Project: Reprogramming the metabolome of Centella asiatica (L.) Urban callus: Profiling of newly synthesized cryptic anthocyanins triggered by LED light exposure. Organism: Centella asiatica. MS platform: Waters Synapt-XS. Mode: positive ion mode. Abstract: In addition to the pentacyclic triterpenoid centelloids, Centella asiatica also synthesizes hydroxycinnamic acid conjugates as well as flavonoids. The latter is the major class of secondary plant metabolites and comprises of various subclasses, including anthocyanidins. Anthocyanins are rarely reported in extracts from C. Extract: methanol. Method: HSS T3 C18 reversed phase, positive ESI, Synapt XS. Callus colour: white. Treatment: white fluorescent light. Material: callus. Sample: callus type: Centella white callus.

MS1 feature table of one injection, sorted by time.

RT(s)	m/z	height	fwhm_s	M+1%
410	285.124	4.0e2	3	-
410	402.219	2.8e2	3	-
410	529.214	2.2e2	2	-
410	377.116	5.2e2	7	-
410	281.138	3.2e2	8	-
410	245.118	5.3e2	3	-
410	322.149	3.7e2	7	-
410	196.131	2.4e2	2	-
411	332.153	3.5e2	3	-
411	181.102	2.1e2	6	-
411	283.195	2.1e2	1	-
411	322.155	3.6e2	2	-
411	668.360	2.5e2	2	-
411	393.135	2.5e2	3	-
411	171.128	6.6e2	3	-
411	199.114	2.7e2	6	-
411	339.154	4.3e2	2	-
411	285.116	2.9e2	2	-
411	234.154	2.8e2	3	-
412	377.224	3.8e2	3	26
412	301.128	2.2e2	3	-
412	281.133	2.1e2	2	-
412	229.139	5.0e2	6	-
413	626.226	2.3e2	1	-
414	510.238	2.4e2	2	-
414	347.155	4.3e2	2	-
414	331.199	2.4e2	4	-
414	626.213	2.4e2	1	-
414	295.191	2.5e2	2	-
414	158.975	2.5e2	14	-
415	224.147	3.6e2	27	-
415	388.158	5.4e2	3	-
415	229.172	4.4e2	4	-
415	626.235	2.6e2	5	-
415	341.212	2.5e2	9	-
415	490.258	3.5e2	2	-
415	361.138	3.0e2	1	-
415	191.009	2.1e2	17	-
415	360.715	2.1e2	3	-
415	247.166	4.0e2	3	-
415	335.163	2.1e2	4	-
416	395.175	2.5e2	2	-
417	353.175	5.1e2	4	-
417	415.095	2.8e2	3	-
417	221.101	5.6e2	3	-
417	245.171	3.6e2	3	-
417	326.122	3.3e2	4	-
417	171.163	2.5e2	6	-
417	335.159	2.2e2	2	-
418	415.101	3.5e2	5	-
418	375.159	3.2e2	4	-
419	201.142	7.4e2	3	-
419	158.016	2.3e2	13	-
419	490.237	2.8e2	3	-
419	438.200	2.2e2	5	-
419	204.177	3.9e2	3	-
420	459.285	6.4e2	3	-
420	234.118	3.2e2	3	-
420	390.262	2.1e2	2	-
420	200.006	3.9e2	47	-
420	511.249	3.2e2	3	-
420	261.163	2.5e2	3	-
420	413.171	4.4e2	2	26
421	326.222	2.7e2	2	-
421	171.167	2.5e2	4	-
421	438.194	2.4e2	3	-
421	431.183	4.2e2	3	-
421	413.166	3.7e2	2	36
421	413.181	3.2e2	3	-
422	263.161	5.9e2	4	-
422	242.170	3.1e2	3	-
422	437.179	2.2e2	2	-
422	442.143	3.2e2	3	-
422	448.235	3.1e2	3	-
422	614.371	2.6e2	1	-
423	259.131	3.4e2	2	-
423	281.137	2.3e2	3	-
423	235.130	2.2e2	3	-
423	460.316	2.1e2	3	-
424	195.083	2.2e2	4	-
424	281.132	2.3e2	3	-
424	426.233	6.0e2	4	-
424	560.271	2.8e2	2	-
425	437.182	2.3e2	1	-
425	661.231	5.9e2	3	53
425	158.014	2.5e2	3	-
426	191.071	2.3e2	3	-
426	263.164	5.1e2	3	-
426	396.190	3.3e2	2	-
426	331.129	5.1e2	4	-
426	339.728	2.4e2	3	50
427	162.069	3.2e2	4	-
427	280.121	2.6e2	9	-
427	166.065	4.8e2	3	-
427	162.071	4.1e2	3	-
427	401.140	4.2e2	3	-
427	217.175	3.7e2	2	-
427	382.231	3.0e2	3	-
427	361.143	2.9e2	1	-
428	239.170	4.7e2	6	-
